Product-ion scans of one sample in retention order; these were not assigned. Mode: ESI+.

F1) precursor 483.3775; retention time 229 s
{71.0827, 12};{85.1012, 13};{89.0597, 75};{125.1327, 16};{133.0847, 114};{155.0964, 28};{177.1113, 81};{199.1246, 25};{221.1392, 24};{265.1631, 36};{287.1801, 13};{309.1927, 19};{340.2104, 102};{341.3354, 36};{371.2258, 11};{385.3577, 11};{396.3747, 22};{397.2489, 11};{415.2649, 23};{441.2507, 19};{459.2854, 27};{466.3513, 66};{466.3727, 16};{474.8642, 668};{475.3661, 24};{476.2970, 12};{481.8346, 20};{483.3779, 999}

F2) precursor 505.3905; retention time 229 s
{59.0643, 12};{73.0315, 13};{87.0460, 7};{89.0592, 43};{89.0634, 21};{133.0849, 75};{149.0193, 18};{177.1119, 52};{221.1414, 39};{253.2949, 24};{265.1660, 31};{309.1790, 7};{309.2013, 7};{341.3348, 7};{362.2247, 127};{370.7310, 7};{392.2907, 7};{459.2936, 24};{470.3658, 32};{488.3442, 17};{488.3676, 50};{496.8772, 463};{496.9239, 13};{497.3929, 33};{505.3906, 999}

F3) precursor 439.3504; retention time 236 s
{85.1047, 25};{89.0599, 56};{133.0848, 84};{177.1104, 47};{221.1363, 33};{230.8976, 15};{239.2048, 15};{243.2406, 27};{285.3337, 29};{296.1822, 79};{300.2731, 17};{317.2460, 18};{333.3259, 22};{338.3460, 18};{341.3357, 18};{351.3188, 19};{371.2403, 15};{379.1277, 15};{398.3080, 72};{404.3515, 23};{415.2530, 19};{416.3103, 16};{421.4089, 34};{422.3288, 81};{422.3528, 35};{422.3674, 23};{430.8375, 279};{439.3516, 999}

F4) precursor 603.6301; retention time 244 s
{59.0622, 12};{284.3314, 999};{285.3354, 45};{325.3623, 11};{415.3390, 47};{543.3414, 14};{544.3340, 29};{545.4008, 14};{601.4544, 11};{603.6350, 399}

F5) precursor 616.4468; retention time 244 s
{88.1131, 93};{237.0890, 7};{279.1723, 8};{284.3278, 152};{284.3535, 5};{285.3383, 8};{286.3328, 9};{338.3393, 53};{338.3724, 18};{338.3932, 6};{556.4316, 18};{557.1460, 11};{581.4275, 7};{599.3840, 19};{599.4000, 11};{599.4224, 8};{616.4559, 999}

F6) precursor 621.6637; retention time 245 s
{284.3307, 999};{285.3386, 18};{338.3431, 436};{621.6711, 254}

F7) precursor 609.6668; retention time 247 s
{284.3308, 999};{285.3347, 59};{286.3335, 13};{326.3422, 275};{609.6672, 345}

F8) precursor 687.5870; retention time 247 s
{149.0236, 89};{150.0259, 20};{167.0321, 18};{205.0854, 22};{279.1557, 73};{280.1657, 50};{284.3311, 999};{285.3296, 10};{296.3242, 11};{297.3330, 10};{391.2838, 148};{392.2878, 210};{670.5510, 13};{687.5905, 720}

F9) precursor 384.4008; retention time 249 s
{59.0621, 12};{72.0816, 5};{84.0827, 5};{111.1179, 5};{112.1150, 9};{135.1213, 6};{239.2334, 6};{254.2888, 7};{288.9308, 6};{296.2932, 22};{301.1422, 8};{302.1440, 65};{310.3122, 66};{324.2282, 7};{326.3492, 10};{328.3596, 116};{331.3419, 5};{339.3413, 9};{343.1221, 5};{349.1962, 7};{349.3443, 6};{366.3344, 7};{366.3740, 17};{366.4072, 36};{367.2740, 9};{367.3646, 181};{384.3972, 999}

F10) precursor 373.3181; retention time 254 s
{59.0600, 16};{59.0632, 41};{83.0491, 37};{95.0868, 20};{109.0947, 88};{129.0531, 88};{130.0580, 60};{141.0883, 48};{149.0560, 37};{154.0147, 38};{219.0852, 60};{243.1781, 47};{260.1916, 16};{263.2307, 55};{268.9897, 28};{271.9385, 286};{312.9203, 18};{313.3280, 215};{313.3475, 107};{332.2910, 123};{354.8832, 57};{355.3713, 76};{356.1231, 57};{356.1367, 57};{356.3236, 191};{357.0605, 134};{357.0882, 57};{373.3138, 999}

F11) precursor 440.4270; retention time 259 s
{59.0624, 55};{88.1099, 28};{109.0963, 43};{135.1176, 41};{170.0793, 90};{180.9807, 65};{195.2115, 28};{267.2689, 33};{275.2141, 33};{284.3268, 76};{293.2772, 28};{311.1232, 53};{322.3184, 27};{339.3419, 55};{359.3568, 28};{367.2703, 38};{377.3729, 77};{387.3667, 204};{394.2980, 30};{399.2998, 30};{404.3772, 40};{405.3750, 999};{408.4148, 91};{422.4086, 118};{422.4569, 31};{423.2628, 58};{423.3358, 68};{423.3771, 452}

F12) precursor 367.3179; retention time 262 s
{88.0758, 25};{88.1129, 999};{89.0694, 14};{89.1156, 343};{110.0584, 35};{111.0641, 11};{123.1166, 15};{149.0235, 21};{224.1425, 12};{271.3159, 15};{279.1649, 15};{280.0913, 17};{297.3220, 22};{297.3390, 29};{321.3416, 11};{322.3079, 92};{325.3308, 38};{335.2971, 11};{348.9201, 19};{349.3331, 185}

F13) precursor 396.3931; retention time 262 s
{59.0622, 179};{88.1134, 10};{118.0843, 15};{118.1270, 9};{172.0430, 13};{254.2825, 100};{267.1149, 10};{284.3280, 21};{291.9316, 10};{295.1972, 41};{326.3471, 26};{336.3234, 11};{336.3632, 50};{338.3417, 740};{340.3403, 15};{354.3261, 41};{354.3478, 19};{355.2393, 12};{361.3428, 23};{378.3730, 33};{379.3132, 40};{379.3561, 56};{396.3891, 999}

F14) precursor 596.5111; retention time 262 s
{89.0584, 14};{133.0847, 29};{177.1143, 19};{239.1422, 5};{265.1648, 9};{270.3224, 6};{284.3318, 364};{285.1665, 13};{285.3346, 97};{318.1223, 9};{327.1954, 10};{327.2129, 5};{341.3468, 23};{385.3707, 14};{489.0674, 6};{535.4620, 11};{579.4879, 269};{596.5139, 999}

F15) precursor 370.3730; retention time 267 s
{57.0735, 26};{59.0624, 335};{71.0874, 23};{88.1134, 59};{123.1169, 24};{201.9599, 38};{254.2843, 122};{282.3169, 360};{284.3290, 31};{293.1887, 21};{296.2967, 21};{296.3366, 21};{302.1443, 26};{310.2911, 38};{310.3111, 65};{310.3476, 109};{312.3273, 414};{314.3400, 27};{328.3254, 239};{328.3430, 43};{335.3385, 48};{352.3002, 30};{352.3219, 75};{352.3588, 873};{352.3914, 502};{353.2779, 68};{353.3391, 376};{370.3708, 999}

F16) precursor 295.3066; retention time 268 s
{57.0721, 32};{67.0556, 22};{84.0817, 29};{95.0887, 15};{97.1046, 16};{123.0807, 12};{127.0838, 24};{149.0219, 76};{161.0950, 53};{161.1286, 27};{162.0999, 70};{199.0282, 45};{203.1116, 45};{204.1096, 38};{205.0923, 41};{212.1479, 38};{222.1273, 51};{263.2467, 9};{279.1522, 35};{279.1746, 9};{295.3106, 999}

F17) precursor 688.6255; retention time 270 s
{149.0219, 21};{270.3150, 126};{279.1623, 12};{298.3471, 999};{351.3527, 12};{391.2880, 36};{392.2919, 17};{393.2951, 17};{688.6264, 624}

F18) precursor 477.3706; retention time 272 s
{59.0636, 622};{87.0938, 30};{102.1296, 48};{147.0648, 58};{148.0731, 204};{149.0502, 78};{203.1372, 45};{207.0374, 184};{208.0294, 196};{221.0851, 261};{222.0896, 540};{281.0494, 53};{281.0612, 27};{282.0546, 120};{295.1036, 348};{296.0983, 288};{369.1241, 168};{370.1248, 456};{376.2900, 464};{403.2978, 96};{417.1610, 244};{436.3140, 999};{444.1511, 202};{460.1689, 34};{460.1830, 188};{477.3744, 806}

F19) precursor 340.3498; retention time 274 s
{70.0654, 23};{101.0588, 11};{252.2742, 12};{254.2836, 999};{255.2821, 16};{270.2819, 19};{270.3181, 11};{280.2997, 95};{284.2922, 42};{296.2963, 21};{298.3102, 502};{323.3222, 25}

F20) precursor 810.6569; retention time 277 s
{305.1316, 17};{335.2429, 9};{338.3407, 132};{338.3788, 346};{353.2467, 29};{354.2502, 22};{355.2602, 18};{361.1895, 158};{371.2625, 16};{372.2572, 20};{373.2714, 27};{417.2516, 183};{473.3172, 833};{630.5009, 12};{669.5339, 30};{775.5731, 16};{793.4886, 18};{810.6640, 999}

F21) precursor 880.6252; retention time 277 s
{361.1928, 50};{385.2760, 10};{391.2840, 13};{417.2535, 111};{473.3182, 999};{490.3457, 204};{695.5049, 477};{880.6260, 104}

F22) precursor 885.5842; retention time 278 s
{385.2748, 370};{386.2779, 328};{413.2676, 215};{495.2993, 835};{696.5078, 10};{832.5027, 42};{850.5114, 96};{868.5242, 177};{885.5725, 999}

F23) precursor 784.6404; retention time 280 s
{305.1298, 28};{361.1930, 182};{417.2553, 320};{473.3179, 999};{784.6327, 720}

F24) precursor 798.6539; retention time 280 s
{113.1323, 24};{149.0238, 124};{167.0348, 23};{184.0719, 52};{261.1517, 34};{279.1507, 44};{279.1713, 22};{324.3200, 16};{324.3715, 38};{325.3630, 16};{326.2831, 128};{326.3407, 100};{326.3765, 423};{361.1913, 62};{391.2852, 999};{408.3074, 48};{417.2386, 18};{417.2583, 89};{473.3190, 503};{521.4586, 20};{780.5399, 164};{780.5659, 32};{780.5846, 92};{781.4362, 25};{798.6636, 930}

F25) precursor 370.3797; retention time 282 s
{58.8883, 8};{59.0628, 759};{259.1987, 8};{268.2977, 33};{282.3180, 74};{312.3278, 326};{335.3229, 15};{352.3535, 47};{352.3712, 32};{352.3893, 39};{353.3277, 13};{353.3443, 40};{370.3766, 999}

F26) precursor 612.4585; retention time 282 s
{139.1154, 17};{147.0662, 23};{270.3301, 31};{301.1444, 999};{301.2183, 16};{312.3203, 33};{357.0737, 18};{457.0050, 20};{457.0231, 20};{495.2893, 31};{552.4070, 44}

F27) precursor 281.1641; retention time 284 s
{57.0734, 13};{84.0817, 21};{121.0288, 48};{122.0311, 42};{123.0367, 25};{127.0871, 22};{149.0229, 588};{150.0261, 841};{151.0282, 999};{205.0833, 35};{206.0856, 52};{207.0919, 138};{264.1669, 11};{281.1628, 193}

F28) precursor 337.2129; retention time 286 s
{55.0556, 17};{57.0729, 60};{59.0627, 999};{67.0560, 20};{69.0723, 39};{71.0869, 35};{81.0717, 48};{85.1022, 40};{95.0852, 53};{97.1023, 33};{109.1009, 27};{123.1184, 51};{137.1345, 18};{249.2515, 16};{267.2704, 31};{279.0916, 48};{319.3340, 59};{337.2130, 677}

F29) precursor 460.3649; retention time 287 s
{59.0649, 27};{81.0700, 10};{123.0844, 38};{135.1302, 40};{159.0654, 379};{302.1493, 40};{348.1729, 22};{348.1882, 65};{372.3350, 33};{383.2986, 144};{383.3235, 324};{442.3655, 97};{460.3689, 999}

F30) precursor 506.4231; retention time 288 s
{88.1125, 593};{101.1052, 34};{163.1493, 26};{207.1340, 10};{251.1033, 11};{265.0580, 45};{321.1194, 25};{321.1339, 25};{377.1973, 202};{433.2436, 43};{433.2524, 43};{471.3558, 15};{489.2961, 60};{489.3186, 245};{506.4217, 999}

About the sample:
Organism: Mus musculus
Study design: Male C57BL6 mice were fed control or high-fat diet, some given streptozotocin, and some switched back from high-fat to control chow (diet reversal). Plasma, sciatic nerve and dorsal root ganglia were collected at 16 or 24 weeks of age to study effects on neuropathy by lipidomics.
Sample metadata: treatment: high-fat diet; strain: C57BL/6; material: dorsal root ganglia; time: 16 weeks of age
Study: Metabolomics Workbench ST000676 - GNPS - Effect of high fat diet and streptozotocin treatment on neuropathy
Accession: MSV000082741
